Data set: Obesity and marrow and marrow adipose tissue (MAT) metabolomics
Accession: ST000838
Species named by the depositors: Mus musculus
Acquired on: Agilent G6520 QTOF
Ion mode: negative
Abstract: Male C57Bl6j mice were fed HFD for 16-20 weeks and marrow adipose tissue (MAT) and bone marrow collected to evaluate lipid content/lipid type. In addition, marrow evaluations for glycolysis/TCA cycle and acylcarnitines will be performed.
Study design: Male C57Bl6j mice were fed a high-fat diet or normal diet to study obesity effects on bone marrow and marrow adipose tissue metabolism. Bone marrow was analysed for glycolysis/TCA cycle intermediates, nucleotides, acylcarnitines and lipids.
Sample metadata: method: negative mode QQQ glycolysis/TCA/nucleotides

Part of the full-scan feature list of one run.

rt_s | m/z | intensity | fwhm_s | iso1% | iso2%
708 | 663.335 | 3.5e2 | 6 | - | -
709 | 331.104 | 7.4e2 | 21 | - | -
709 | 257.930 | 5.1e2 | 6 | - | -
709 | 621.319 | 4.5e2 | 13 | - | -
709 | 727.362 | 4.3e2 | 14 | - | -
709 | 504.286 | 4.2e2 | 6 | - | -
710 | 172.840 | 4.2e2 | 10 | - | -
711 | 168.987 | 5.1e2 | 11 | - | -
713 | 372.137 | 5.7e2 | 29 | - | -
713 | 290.910 | 4.8e2 | 32 | - | -
713 | 171.138 | 4.5e2 | 31 | - | -
713 | 637.333 | 3.2e2 | 6 | - | -
713 | 499.274 | 3.1e2 | 9 | - | -
714 | 326.022 | 7.9e2 | 32 | - | -
714 | 285.102 | 3.1e2 | 11 | - | -
715 | 415.180 | 4.2e2 | 11 | - | -
715 | 282.255 | 3.9e2 | 7 | - | -
716 | 365.892 | 4.6e2 | 11 | - | -
716 | 367.068 | 4.5e2 | 19 | - | -
716 | 635.354 | 4.2e2 | 17 | - | -
716 | 168.989 | 3.8e2 | 12 | - | -
716 | 419.212 | 3.8e2 | 9 | - | -
717 | 585.342 | 6.7e2 | 55 | - | -
717 | 341.029 | 6.4e2 | 8 | - | -
717 | 527.281 | 3.4e2 | 11 | - | -
717 | 269.251 | 3.3e2 | 6 | - | -
717 | 150.887 | 3.2e2 | 13 | - | -
718 | 515.284 | 7.5e2 | 19 | - | -
718 | 488.274 | 6.4e2 | 18 | - | -
718 | 257.932 | 3.9e2 | 11 | - | -
718 | 458.227 | 3.2e2 | 13 | - | -
719 | 502.257 | 6.8e2 | 23 | - | -
719 | 663.349 | 3.8e2 | 13 | - | -
719 | 289.094 | 3.5e2 | 8 | - | -
720 | 531.293 | 4.3e2 | 31 | - | -
720 | 514.292 | 3.6e2 | 10 | - | -
721 | 501.266 | 8.6e2 | 62 | - | -
722 | 248.043 | 7.5e2 | 12 | - | -
722 | 176.045 | 7.0e2 | 83 | - | -
722 | 130.088 | 4.2e2 | 16 | - | -
